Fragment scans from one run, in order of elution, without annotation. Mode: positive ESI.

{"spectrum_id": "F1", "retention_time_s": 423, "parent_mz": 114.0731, "mz_values": [108.958, 91.057, 90.948, 86.071, 73.047, 72.937, 72.081, 70.065, 68.050], "intensity_values": [157, 159, 642, 24, 38, 999, 27, 57, 21]}

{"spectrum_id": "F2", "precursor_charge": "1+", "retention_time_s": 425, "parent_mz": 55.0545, "mz_values": [55.055, 53.039, 53.002, 51.023], "intensity_values": [999, 331, 159, 19]}

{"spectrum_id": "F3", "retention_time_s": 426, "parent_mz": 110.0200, "mz_values": [105.003, 100.024, 87.004, 86.993, 82.065, 53.939], "intensity_values": [999, 651, 411, 303, 856, 85]}

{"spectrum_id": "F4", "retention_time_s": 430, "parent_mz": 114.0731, "mz_values": [108.958, 91.057, 90.948, 73.047, 72.937, 72.081], "intensity_values": [178, 125, 651, 35, 999, 24]}

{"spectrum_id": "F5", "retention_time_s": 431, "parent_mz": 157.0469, "mz_values": [157.048, 151.960, 144.966, 141.830, 133.975, 133.950, 126.955, 123.966, 115.964, 113.964, 110.958, 92.948, 90.948, 86.097, 74.937, 72.937, 70.065, 59.086, 53.939], "intensity_values": [85, 98, 160, 27, 478, 60, 127, 34, 999, 52, 39, 165, 30, 26, 229, 25, 26, 22, 163]}

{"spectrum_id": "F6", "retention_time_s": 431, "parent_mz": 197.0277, "mz_values": [152.007, 92.910], "intensity_values": [999, 46]}

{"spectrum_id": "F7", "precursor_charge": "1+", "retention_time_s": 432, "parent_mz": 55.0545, "mz_values": [55.054, 53.039, 53.002, 51.023], "intensity_values": [999, 339, 165, 17]}

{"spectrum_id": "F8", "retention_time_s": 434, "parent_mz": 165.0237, "mz_values": [165.024, 147.055, 141.978, 119.018, 82.052], "intensity_values": [702, 186, 34, 999, 28]}

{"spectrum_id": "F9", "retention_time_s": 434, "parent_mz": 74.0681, "mz_values": [74.068, 72.278, 71.752, 71.029, 68.526, 61.834, 59.521, 57.045, 57.034, 56.058, 56.050, 55.935, 54.042, 54.038], "intensity_values": [226, 36, 32, 51, 51, 27, 70, 28, 90, 999, 224, 46, 44, 24]}

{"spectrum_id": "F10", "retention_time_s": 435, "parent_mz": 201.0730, "mz_values": [201.073, 177.956, 173.099, 159.112, 155.975, 142.086, 93.056, 79.992], "intensity_values": [999, 82, 63, 82, 76, 179, 59, 48]}

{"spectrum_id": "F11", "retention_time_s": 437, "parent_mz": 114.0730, "mz_values": [108.958, 91.057, 90.948, 86.071, 73.047, 72.937, 72.081], "intensity_values": [176, 167, 632, 26, 43, 999, 27]}

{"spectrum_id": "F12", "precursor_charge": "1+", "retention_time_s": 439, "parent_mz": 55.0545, "mz_values": [55.054, 53.039, 53.003, 51.023], "intensity_values": [999, 367, 154, 22]}

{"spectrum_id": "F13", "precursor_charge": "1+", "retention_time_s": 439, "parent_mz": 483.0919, "mz_values": [340.035, 268.050, 268.021, 259.279, 244.901, 240.057, 125.088, 92.079, 63.055], "intensity_values": [378, 999, 50, 31, 30, 163, 31, 42, 32]}

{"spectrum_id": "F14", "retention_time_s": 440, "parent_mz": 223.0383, "mz_values": [218.033, 207.032, 203.958, 200.023, 198.047, 192.054, 182.012, 174.043, 156.032, 71.012], "intensity_values": [999, 32, 29, 607, 27, 41, 84, 137, 50, 21]}

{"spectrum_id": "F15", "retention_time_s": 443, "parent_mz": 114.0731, "mz_values": [108.958, 91.057, 90.948, 86.071, 73.047, 72.937, 72.081], "intensity_values": [173, 175, 652, 26, 39, 999, 39]}

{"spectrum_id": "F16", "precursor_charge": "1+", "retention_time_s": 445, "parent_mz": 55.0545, "mz_values": [55.055, 53.039, 53.003, 51.023], "intensity_values": [999, 346, 187, 16]}

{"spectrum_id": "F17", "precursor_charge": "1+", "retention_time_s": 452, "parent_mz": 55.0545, "mz_values": [55.054, 53.039, 53.002, 51.023], "intensity_values": [999, 360, 182, 14]}

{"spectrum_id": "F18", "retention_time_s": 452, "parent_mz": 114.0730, "mz_values": [108.958, 91.057, 90.948, 86.071, 73.047, 72.937, 72.081, 68.050], "intensity_values": [163, 196, 640, 23, 49, 999, 25, 25]}

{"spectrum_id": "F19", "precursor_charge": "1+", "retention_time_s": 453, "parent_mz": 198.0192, "mz_values": [198.019, 180.009, 137.987], "intensity_values": [447, 152, 999]}

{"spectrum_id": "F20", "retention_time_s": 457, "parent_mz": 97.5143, "mz_values": [90.948, 79.054, 72.937, 70.065, 69.034, 56.965, 56.942, 55.935], "intensity_values": [203, 23, 414, 91, 45, 999, 319, 181]}

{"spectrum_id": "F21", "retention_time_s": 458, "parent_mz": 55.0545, "mz_values": [55.055, 53.039, 53.003, 51.023], "intensity_values": [999, 350, 184, 16]}

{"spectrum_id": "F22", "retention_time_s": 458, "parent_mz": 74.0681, "mz_values": [74.068, 71.530, 71.029, 70.572, 68.527, 59.521, 57.668, 57.045, 57.034, 56.058, 56.050, 55.935, 55.925], "intensity_values": [276, 42, 67, 34, 99, 141, 34, 39, 155, 999, 290, 45, 34]}

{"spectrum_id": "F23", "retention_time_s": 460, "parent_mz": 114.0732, "mz_values": [108.958, 91.057, 90.948, 86.071, 73.047, 72.937, 72.081, 71.029], "intensity_values": [176, 190, 664, 21, 52, 999, 25, 21]}

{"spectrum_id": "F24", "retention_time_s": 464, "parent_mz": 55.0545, "mz_values": [55.055, 53.039, 53.003, 51.023], "intensity_values": [999, 361, 162, 17]}

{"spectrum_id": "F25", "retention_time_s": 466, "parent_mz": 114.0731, "mz_values": [108.958, 91.057, 90.948, 73.047, 72.937, 72.081, 71.029], "intensity_values": [159, 213, 636, 51, 999, 30, 31]}

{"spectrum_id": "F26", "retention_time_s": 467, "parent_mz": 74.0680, "mz_values": [74.068, 69.981, 68.527, 64.995, 59.521, 57.045, 57.034, 56.058, 56.050, 55.935, 54.042], "intensity_values": [282, 40, 59, 36, 37, 40, 128, 999, 235, 34, 48]}

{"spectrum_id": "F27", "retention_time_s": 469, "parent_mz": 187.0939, "mz_values": [187.094, 181.951, 170.000, 163.940, 162.055, 153.955, 146.961, 144.961, 144.044, 144.022, 128.951, 123.945, 118.942, 105.935, 88.021, 83.085, 55.935, 52.986, 50.987], "intensity_values": [999, 159, 942, 148, 119, 36, 88, 43, 168, 42, 61, 83, 44, 47, 509, 75, 104, 27, 31]}

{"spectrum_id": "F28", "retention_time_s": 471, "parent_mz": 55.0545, "mz_values": [55.055, 53.039, 53.003, 51.908, 51.023], "intensity_values": [999, 345, 158, 8, 7]}

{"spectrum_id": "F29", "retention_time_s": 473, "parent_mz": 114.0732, "mz_values": [108.958, 91.057, 90.948, 86.071, 73.047, 72.937, 72.081], "intensity_values": [161, 270, 653, 31, 60, 999, 28]}

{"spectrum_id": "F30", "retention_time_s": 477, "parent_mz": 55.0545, "mz_values": [55.055, 53.039, 53.003, 51.023], "intensity_values": [999, 354, 188, 21]}

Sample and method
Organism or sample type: Homo sapiens
Material: serum (reference material SRM 971)
Method: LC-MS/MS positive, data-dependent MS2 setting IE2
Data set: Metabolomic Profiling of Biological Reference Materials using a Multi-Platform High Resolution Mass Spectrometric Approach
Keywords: Metabolomics, Biofluid
